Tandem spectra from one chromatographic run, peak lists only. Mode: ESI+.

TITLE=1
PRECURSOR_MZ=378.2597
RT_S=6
m/z (Th)|I(rel) (%)
378.262|100.0
361.302|4.4
361.267|2.6
361.222|2.1
343.232|12.5
343.177|4.4
325.205|6.8
318.960|3.9
315.925|6.5
279.091|6.4
261.038|2.6
256.963|8.4
256.884|2.6
255.978|3.9
214.951|6.4
100.112|92.7
83.086|4.3
55.058|2.8

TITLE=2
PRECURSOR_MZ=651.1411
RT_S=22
m/z (Th)|I(rel) (%)
651.136|100.0
634.243|3.7
633.262|1.7
615.161|15.2
592.104|5.0
515.211|1.1
301.147|0.6
198.097|0.7
133.089|1.1

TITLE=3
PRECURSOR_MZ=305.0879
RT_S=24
m/z (Th)|I(rel) (%)
305.088|100.0
261.098|3.0
246.955|4.7
246.786|2.7
244.953|2.3
222.988|5.1
222.941|6.7
222.904|4.4
207.015|5.7
188.829|2.5
186.994|2.7
170.855|2.0
140.938|13.8
138.937|3.7
120.977|37.7
114.892|8.8
112.896|21.9
104.992|2.0

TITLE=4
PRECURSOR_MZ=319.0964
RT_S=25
m/z (Th)|I(rel) (%)
319.097|100.0
274.912|0.8
260.925|1.1
258.982|2.2
236.914|9.0
236.885|2.0
220.940|17.0
218.941|6.5
198.956|0.9
168.948|1.3
138.938|31.8
136.939|16.2
112.896|1.2
96.922|1.9

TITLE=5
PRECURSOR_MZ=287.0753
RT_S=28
m/z (Th)|I(rel) (%)
287.077|100.0
270.186|2.1
269.121|2.2
252.201|5.7
242.961|5.5
227.038|2.3
218.943|5.7
205.097|3.4
204.968|13.8
204.932|2.2
203.140|4.0
201.089|2.4
144.932|2.4
136.939|11.3
122.965|8.4
122.925|6.0
114.890|1.8
112.901|2.5

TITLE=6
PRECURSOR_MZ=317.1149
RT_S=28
m/z (Th)|I(rel) (%)
317.115|100.0
300.150|1.1
256.981|2.4
234.917|6.1
218.942|15.7
196.957|0.7
166.950|0.9
136.940|27.5
90.978|0.9

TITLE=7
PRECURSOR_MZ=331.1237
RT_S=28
m/z (Th)|I(rel) (%)
331.123|80.5
271.102|100.0
166.951|2.5
104.992|87.3

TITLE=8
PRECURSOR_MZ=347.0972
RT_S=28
m/z (Th)|I(rel) (%)
347.098|48.9
303.029|2.2
287.076|83.6
120.966|100.0

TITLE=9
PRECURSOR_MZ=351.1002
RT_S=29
m/z (Th)|I(rel) (%)
351.102|100.0
334.076|3.3
333.200|2.4
317.048|3.1
291.088|3.4
269.065|2.7
269.043|1.6
269.001|11.6
268.985|3.0
268.839|3.0
268.050|2.0
217.021|1.9
186.996|7.9
136.940|1.7
124.924|8.6
122.963|1.6
112.894|2.2
104.993|3.3

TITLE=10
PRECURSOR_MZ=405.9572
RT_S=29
m/z (Th)|I(rel) (%)
405.956|100.0
389.186|83.3
388.182|13.0
371.170|4.7
361.957|6.6
346.018|72.5
302.027|6.5
284.021|4.8
269.127|6.2
268.123|5.7
267.126|3.6
214.050|5.1
147.066|3.1
123.072|3.2
122.069|7.6
121.065|10.7
106.073|9.1
105.070|14.0

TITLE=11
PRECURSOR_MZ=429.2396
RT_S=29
m/z (Th)|I(rel) (%)
412.167|9.9
387.097|9.0
369.137|5.4
369.072|100.0
369.006|8.9
347.140|4.9
347.090|7.2
346.981|4.6
331.071|5.7
325.096|7.9
325.033|84.1
317.129|4.7
203.052|15.7
202.968|5.2
180.966|8.9
164.990|6.3
136.973|8.9
121.001|4.8

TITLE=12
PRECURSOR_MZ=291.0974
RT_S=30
m/z (Th)|I(rel) (%)
291.098|100.0
274.047|2.5
273.185|0.6
273.116|2.5
273.098|1.9
273.080|1.9
256.159|18.0
250.127|3.6
238.142|0.6
208.992|2.2
136.938|1.3
120.968|1.7
64.979|4.6

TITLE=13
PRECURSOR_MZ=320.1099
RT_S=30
m/z (Th)|I(rel) (%)
303.219|13.6
303.168|10.2
303.145|6.8
279.042|100.0
278.954|13.0
265.090|24.5
238.159|4.0
231.153|5.9
225.144|5.9
169.126|11.8
153.123|4.8
135.108|10.6
123.118|8.7
93.966|12.6

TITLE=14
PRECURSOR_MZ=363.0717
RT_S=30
m/z (Th)|I(rel) (%)
363.073|17.3
346.015|15.6
303.052|25.8
302.023|3.9
136.940|100.0

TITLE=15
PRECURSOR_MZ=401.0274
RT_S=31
m/z (Th)|I(rel) (%)
401.026|100.0
383.972|25.2
346.007|3.6
345.147|6.7
341.099|5.9
341.081|4.1
341.011|32.6
339.967|7.2
319.144|4.5
319.095|60.9
319.058|4.4
303.134|7.8
303.102|14.5
303.046|18.5
175.030|5.0
136.940|44.3
122.924|3.4
112.896|4.4

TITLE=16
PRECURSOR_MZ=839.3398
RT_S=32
m/z (Th)|I(rel) (%)
839.338|11.0
453.166|100.0
425.135|55.3

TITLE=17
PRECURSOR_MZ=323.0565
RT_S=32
m/z (Th)|I(rel) (%)
323.056|15.0
262.984|2.9
241.178|3.0
96.924|100.0

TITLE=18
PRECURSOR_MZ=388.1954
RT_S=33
m/z (Th)|I(rel) (%)
371.315|10.8
370.198|5.0
370.173|5.1
365.105|3.3
347.087|36.0
282.104|4.5
268.123|5.7
267.122|10.5
259.188|4.3
147.065|4.6
129.054|10.2
122.067|9.2
121.066|13.7
119.047|4.2
111.043|3.2
106.073|52.2
105.070|100.0
93.067|3.3

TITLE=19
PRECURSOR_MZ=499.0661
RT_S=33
m/z (Th)|I(rel) (%)
499.071|46.6
481.183|5.2
441.131|3.2
439.194|2.6
425.134|100.0
392.731|3.4
366.018|5.5
273.085|4.0
273.064|5.4
271.109|2.5
112.895|17.4
85.078|3.3
59.063|4.1

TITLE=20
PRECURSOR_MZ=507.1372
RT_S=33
m/z (Th)|I(rel) (%)
507.133|15.4
447.111|2.2
425.135|100.0
409.167|3.0
281.091|3.5

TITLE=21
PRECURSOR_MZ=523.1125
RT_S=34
m/z (Th)|I(rel) (%)
455.168|24.9
437.187|5.0
425.135|100.0
297.169|3.1
244.171|3.1
109.076|3.5

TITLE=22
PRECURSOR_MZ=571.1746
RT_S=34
m/z (Th)|I(rel) (%)
571.167|53.4
551.148|22.9
535.168|8.7
511.252|9.6
511.106|44.5
467.041|23.1
454.170|53.7
453.166|85.8
437.190|54.0
345.135|9.9
345.034|100.0
157.147|9.0
157.133|28.5
157.108|13.3
156.138|26.9
156.113|8.6
156.078|8.5
156.041|42.3

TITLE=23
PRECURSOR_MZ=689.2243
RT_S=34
m/z (Th)|I(rel) (%)
627.041|4.2
626.984|3.8
463.132|2.7
455.174|3.4
454.174|5.6
453.166|52.9
451.719|2.5
439.201|11.2
438.199|8.5
437.195|73.1
425.137|100.0
416.222|4.6
416.197|2.4
415.215|3.9
411.170|5.8
410.161|9.9
409.159|14.9
275.122|5.4

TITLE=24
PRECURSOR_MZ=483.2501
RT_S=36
m/z (Th)|I(rel) (%)
483.246|100.0
466.185|16.9
434.170|2.4
434.146|1.9
425.142|5.2
425.127|2.5
423.076|3.9
415.213|23.7
410.116|2.6
409.159|3.9
378.098|1.9
352.998|2.3
332.131|2.5
281.140|2.2
135.080|2.8
119.087|12.5
97.076|2.0
69.046|28.1

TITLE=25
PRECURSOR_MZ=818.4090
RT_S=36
m/z (Th)|I(rel) (%)
818.410|32.2
432.238|57.5
415.211|100.0
404.206|19.7
387.180|28.2
281.138|5.7
267.122|2.3
135.080|2.6
119.085|9.4

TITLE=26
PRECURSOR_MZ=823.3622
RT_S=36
m/z (Th)|I(rel) (%)
823.366|39.0
437.193|100.0
409.161|23.4

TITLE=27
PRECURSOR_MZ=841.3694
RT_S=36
m/z (Th)|I(rel) (%)
455.169|100.0
454.171|56.2
453.168|37.5
427.136|26.2
426.137|15.8
425.134|10.6

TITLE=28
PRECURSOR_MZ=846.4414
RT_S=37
m/z (Th)|I(rel) (%)
846.441|20.6
432.237|67.4
415.211|100.0
413.894|2.5
397.201|6.2
295.118|5.8
281.138|15.9
135.080|6.5
119.085|14.2

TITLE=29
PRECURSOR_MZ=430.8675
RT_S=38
m/z (Th)|I(rel) (%)
415.211|8.1
414.196|18.0
413.186|4.5
396.188|2.1
297.132|80.1
280.126|5.3
279.122|19.8
262.124|3.1
151.072|3.7
135.079|3.8
133.064|100.0
129.056|2.4
120.087|3.6
119.085|9.5
107.085|2.2
105.070|3.3

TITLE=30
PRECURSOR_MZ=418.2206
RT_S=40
m/z (Th)|I(rel) (%)
418.219|100.0
401.232|1.5
401.179|1.4
400.222|1.5
383.207|1.4
297.122|2.6
284.147|2.4
267.119|1.7
249.114|3.8
137.084|1.3
136.085|2.5
135.080|3.2
133.067|2.0
122.095|1.2
121.091|10.9
120.089|32.0
119.085|37.4
117.069|1.7

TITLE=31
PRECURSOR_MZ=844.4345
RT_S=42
m/z (Th)|I(rel) (%)
784.265|2.5
458.178|2.0
457.171|2.2
456.171|4.1
454.175|10.1
453.169|11.1
432.237|66.7
430.300|3.1
430.221|24.4
415.210|100.0
413.197|22.8
395.189|4.6
281.141|5.5
279.121|5.1
119.085|11.8

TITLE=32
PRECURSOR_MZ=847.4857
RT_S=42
m/z (Th)|I(rel) (%)
433.242|56.3
432.237|57.4
416.215|99.3
415.210|100.0
398.205|3.2
397.201|3.2
295.117|3.8
282.142|6.5
281.138|12.9
135.080|5.9
120.089|5.9
119.086|15.1

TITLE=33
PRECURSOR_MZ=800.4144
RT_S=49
m/z (Th)|I(rel) (%)
800.413|39.3
432.234|34.2
415.210|100.0
386.207|35.2
369.181|51.2
313.119|8.6
281.138|5.6
135.080|2.1
119.085|7.9

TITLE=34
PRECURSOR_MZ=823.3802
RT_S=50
m/z (Th)|I(rel) (%)
823.378|64.0
455.167|4.5
454.172|2.3
453.165|3.6
437.192|100.0
409.171|24.3

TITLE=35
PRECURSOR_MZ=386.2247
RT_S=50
m/z (Th)|I(rel) (%)
369.182|100.0
313.120|87.5
257.057|9.6
227.045|2.5
175.015|4.6
173.095|2.3
133.064|3.3
83.050|6.6

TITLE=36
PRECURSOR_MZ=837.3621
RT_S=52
m/z (Th)|I(rel) (%)
837.364|57.3
453.167|100.0
439.198|5.1
438.195|6.4
437.193|8.1
423.217|7.9
423.157|67.0
422.219|10.7
421.214|6.8
416.218|2.2

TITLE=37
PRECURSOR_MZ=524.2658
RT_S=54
m/z (Th)|I(rel) (%)
507.224|9.5
451.164|100.0
433.151|7.1
395.101|18.2
387.192|7.7
377.091|5.0
331.129|10.6

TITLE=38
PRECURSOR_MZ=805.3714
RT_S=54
m/z (Th)|I(rel) (%)
805.366|53.1
437.193|100.0
421.209|2.6
407.178|3.0
391.179|18.0

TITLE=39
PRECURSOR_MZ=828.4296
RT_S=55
m/z (Th)|I(rel) (%)
828.434|44.9
438.192|3.5
437.194|3.3
432.238|17.8
415.211|27.8
414.225|100.0
397.198|78.4
263.128|13.5
247.133|2.5
119.085|10.9

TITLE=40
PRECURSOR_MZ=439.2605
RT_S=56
m/z (Th)|I(rel) (%)
422.338|9.1
421.217|14.9
379.126|4.4
319.154|4.3
305.193|5.2
305.172|5.5
305.123|8.7
263.130|5.6
261.111|88.1
229.120|4.3
133.064|16.3
119.085|100.0
111.047|7.7

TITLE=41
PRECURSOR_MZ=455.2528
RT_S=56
m/z (Th)|I(rel) (%)
455.253|100.0
453.734|0.7
119.087|0.8
59.063|30.7

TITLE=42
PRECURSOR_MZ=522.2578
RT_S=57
m/z (Th)|I(rel) (%)
505.218|18.7
449.149|100.0
393.085|37.0
385.164|2.8
337.024|8.3
260.992|4.4

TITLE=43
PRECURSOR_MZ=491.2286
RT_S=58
m/z (Th)|I(rel) (%)
491.232|100.0
489.686|0.5
456.250|3.8
432.219|3.0
431.194|0.9
429.162|1.4
423.163|0.5
414.205|0.8
409.178|1.7
409.147|0.8
340.176|0.7
322.175|1.0
280.124|0.8
279.122|1.0
135.079|0.5
119.085|1.1
59.063|13.8

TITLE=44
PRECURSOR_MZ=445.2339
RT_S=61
m/z (Th)|I(rel) (%)
445.237|100.0
429.069|3.6
428.248|2.1
428.210|31.9
427.183|2.1
396.214|2.0
384.968|1.5
368.240|1.4
363.073|1.9
301.134|2.6
294.148|1.3
202.965|1.1
202.955|1.1
144.933|1.8
133.068|0.9
120.087|6.9
119.083|10.0
59.062|17.9

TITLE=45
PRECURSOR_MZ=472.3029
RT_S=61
m/z (Th)|I(rel) (%)
472.306|100.0
455.366|4.8
454.150|3.8
437.242|6.5
427.224|7.0
411.970|2.7
401.302|2.7
321.174|7.7
303.185|2.4
303.160|14.2
303.146|2.4
153.086|2.2
133.063|9.3
119.082|2.0
88.114|49.7
88.080|3.9
74.097|6.2
59.062|7.6

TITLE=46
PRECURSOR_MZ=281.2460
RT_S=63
m/z (Th)|I(rel) (%)
281.248|24.6
263.235|5.4
245.230|4.5
207.091|19.7
206.092|9.4
205.084|3.4
180.976|2.8
151.029|100.0
150.027|90.7
149.023|53.3
147.118|2.9
135.081|3.6
133.065|5.3
123.034|4.2
122.032|3.1
121.028|3.9
97.102|2.6
57.072|3.2

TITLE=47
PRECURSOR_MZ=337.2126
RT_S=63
m/z (Th)|I(rel) (%)
337.211|100.0
319.267|1.6
279.092|5.3
277.146|10.3
187.110|5.0
159.117|4.1
133.065|8.2
105.072|2.0
59.063|74.9

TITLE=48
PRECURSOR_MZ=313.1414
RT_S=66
m/z (Th)|I(rel) (%)
296.227|7.0
295.269|2.0
295.232|5.0
278.217|2.6
271.935|2.6
239.074|5.4
229.154|2.4
215.145|7.5
205.085|28.6
181.083|2.1
159.080|2.9
149.022|100.0
145.105|3.5
133.062|3.8
110.060|2.4
91.055|74.1
57.071|2.6

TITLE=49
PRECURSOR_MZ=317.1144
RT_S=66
m/z (Th)|I(rel) (%)
317.114|100.0
300.262|57.6
299.251|2.4
282.251|85.7
281.244|3.8
264.241|10.4
256.964|6.5
254.254|5.4
246.231|10.3
164.154|2.2
162.132|2.8
156.144|2.5
155.141|2.4
141.126|2.3
123.115|2.5
110.103|2.3
81.073|3.2
71.086|2.9

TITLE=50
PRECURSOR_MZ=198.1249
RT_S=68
m/z (Th)|I(rel) (%)
198.127|100.0
196.108|2.1
183.101|1.4
182.095|43.0
181.088|2.7
180.084|2.0
168.081|10.7
167.073|23.1
166.065|2.5
165.070|1.9
156.080|2.1
154.067|3.7
143.077|2.5
142.061|2.6
141.064|1.3
140.061|1.3
130.066|1.9
129.059|2.1

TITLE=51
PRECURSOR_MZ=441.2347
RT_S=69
m/z (Th)|I(rel) (%)
441.232|100.0
424.340|44.0
424.235|6.4
424.198|3.2
383.308|21.3
383.181|4.6
284.180|10.2
283.183|2.6
283.167|11.8
198.992|4.4
186.198|4.3
178.115|3.1
177.110|11.4
133.083|9.4
119.086|21.6
103.132|1.6
89.064|6.2
59.064|21.1

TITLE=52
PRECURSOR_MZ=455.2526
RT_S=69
m/z (Th)|I(rel) (%)
455.253|100.0
263.136|1.1
59.063|33.8

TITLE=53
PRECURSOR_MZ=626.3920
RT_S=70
m/z (Th)|I(rel) (%)
626.394|14.3
568.340|100.0
550.330|6.3
184.074|14.1

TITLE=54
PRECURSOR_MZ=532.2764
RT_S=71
m/z (Th)|I(rel) (%)
532.277|100.0
521.339|2.7
520.360|1.2
515.378|2.4
515.365|6.4
515.339|1.7
497.401|0.8
489.274|1.6
489.257|1.8
473.205|11.0
403.230|3.3
385.275|1.4
321.243|1.3
277.215|2.1
184.078|2.4
119.081|0.9
104.109|2.6
86.098|0.7

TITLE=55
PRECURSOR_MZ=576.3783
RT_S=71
m/z (Th)|I(rel) (%)
559.368|11.6
518.322|100.0
517.273|3.2
516.312|3.9
500.319|4.3
280.169|2.5
277.217|3.7
184.072|9.2
104.108|3.7

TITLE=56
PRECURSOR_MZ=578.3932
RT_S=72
m/z (Th)|I(rel) (%)
578.391|17.9
566.321|2.9
520.338|100.0
502.326|4.3
184.073|28.6

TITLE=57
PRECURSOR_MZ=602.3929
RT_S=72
m/z (Th)|I(rel) (%)
602.392|15.6
544.338|100.0
526.327|5.3
184.073|17.3

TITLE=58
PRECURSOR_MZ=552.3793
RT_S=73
m/z (Th)|I(rel) (%)
494.323|100.0
476.328|2.2
476.309|4.2
184.074|11.5
104.107|3.8

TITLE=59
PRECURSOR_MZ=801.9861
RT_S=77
m/z (Th)|I(rel) (%)
544.342|6.3
543.320|10.2
542.320|100.0
540.611|2.6
521.333|4.6
520.336|42.6
483.247|21.6
184.072|3.3
104.105|2.8

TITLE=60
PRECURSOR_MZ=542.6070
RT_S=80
m/z (Th)|I(rel) (%)
484.251|8.3
483.248|100.0
439.223|2.2
337.273|7.5
146.982|6.3
104.108|10.5

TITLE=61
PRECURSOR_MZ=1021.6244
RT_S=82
m/z (Th)|I(rel) (%)
1021.625|62.6
544.338|18.8
520.339|100.0
502.328|2.2
496.338|4.0

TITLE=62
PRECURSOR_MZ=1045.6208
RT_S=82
m/z (Th)|I(rel) (%)
1045.625|71.4
568.338|3.0
544.339|34.3
520.339|100.0
502.330|2.2

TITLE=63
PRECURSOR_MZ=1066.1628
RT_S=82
m/z (Th)|I(rel) (%)
1063.664|43.3
1061.638|7.2
1040.677|21.0
1039.710|5.7
1039.662|14.5
567.326|7.6
566.320|22.7
547.354|17.2
546.347|47.0
545.342|52.0
544.340|52.2
543.322|16.5
542.320|42.5
523.349|11.2
522.343|40.7
521.342|66.6
520.338|100.0
184.073|20.5

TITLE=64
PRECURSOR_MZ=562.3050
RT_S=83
m/z (Th)|I(rel) (%)
562.306|100.0
558.287|19.1
545.253|4.6
544.320|4.6
542.321|15.4
507.250|6.7
505.237|15.6
503.226|5.6
502.272|6.7
499.197|4.4
483.265|7.1
483.231|3.3
482.409|6.6
451.145|6.9
262.078|3.2
184.072|4.3
119.084|3.8
104.108|11.5

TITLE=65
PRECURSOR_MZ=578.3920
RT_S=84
m/z (Th)|I(rel) (%)
578.393|13.7
520.339|100.0
502.329|8.0
184.073|11.4
104.108|2.5

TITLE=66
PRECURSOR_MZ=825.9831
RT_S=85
m/z (Th)|I(rel) (%)
825.978|71.3
722.286|3.8
619.178|6.2
590.315|13.3
582.305|3.5
568.332|5.8
567.322|9.0
566.323|100.0
544.348|8.3
544.325|4.8
543.334|8.5
543.307|6.6
542.324|75.9
520.339|3.6
508.245|3.2
507.249|19.9
483.244|14.4
104.108|4.6

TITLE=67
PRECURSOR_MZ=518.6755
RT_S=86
m/z (Th)|I(rel) (%)
460.254|7.7
459.248|100.0
455.184|2.1
314.278|2.1
313.274|38.5
184.074|2.1
146.982|27.3
86.097|2.5

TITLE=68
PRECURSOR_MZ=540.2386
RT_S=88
m/z (Th)|I(rel) (%)
534.293|2.6
522.328|2.4
522.256|2.2
510.778|2.4
497.206|9.7
496.341|8.3
482.329|3.6
481.241|2.5
480.180|2.1
479.187|100.0
437.203|29.0
343.199|4.8
192.957|2.3
184.075|4.5
104.108|4.7

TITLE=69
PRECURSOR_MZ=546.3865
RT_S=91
m/z (Th)|I(rel) (%)
544.618|4.1
529.373|2.1
528.345|39.7
363.289|2.5
258.111|2.5
184.073|100.0
125.000|4.4
104.107|15.1
86.098|3.1

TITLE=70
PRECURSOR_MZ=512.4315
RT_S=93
m/z (Th)|I(rel) (%)
510.779|2.0
495.389|22.8
327.201|100.0
283.170|3.5
239.146|3.1
221.137|3.6
177.112|10.1
133.085|23.4
89.060|12.3

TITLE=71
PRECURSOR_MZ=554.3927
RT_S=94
m/z (Th)|I(rel) (%)
554.394|13.5
496.338|100.0
478.328|9.7
184.072|16.2
104.107|3.1

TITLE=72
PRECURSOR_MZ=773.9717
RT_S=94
m/z (Th)|I(rel) (%)
773.975|17.9
611.165|3.5
535.296|6.7
534.289|100.0
519.325|5.7
518.325|33.1
496.334|8.4
475.219|4.4
460.253|3.0
459.251|11.1
104.106|5.2

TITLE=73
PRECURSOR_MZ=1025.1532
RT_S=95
m/z (Th)|I(rel) (%)
1025.144|100.0
1014.655|8.7
1014.612|10.5
1013.650|73.1
992.680|13.8
991.678|5.2
542.306|12.8
534.294|10.1
519.311|8.8
518.321|51.2
518.289|5.0
498.335|12.9
497.361|12.1
497.330|18.5
496.352|8.3
496.331|18.2
459.250|15.3
104.105|7.4

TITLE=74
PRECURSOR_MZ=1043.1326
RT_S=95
m/z (Th)|I(rel) (%)
1043.140|100.0
1040.382|3.2
1021.622|3.1
1014.646|20.1
1013.693|3.7
1013.649|19.4
548.359|9.6
547.359|23.3
546.355|22.6
519.330|9.0
518.322|27.4
498.339|8.2
497.344|37.5
496.337|40.9
479.317|2.8
459.244|3.7
184.071|9.9
104.106|2.8

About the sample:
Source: Mus musculus
Sample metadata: treatment: high-fat diet plus streptozotocin; strain: C57BL/6; time: 16 weeks of age; material: plasma
Dataset: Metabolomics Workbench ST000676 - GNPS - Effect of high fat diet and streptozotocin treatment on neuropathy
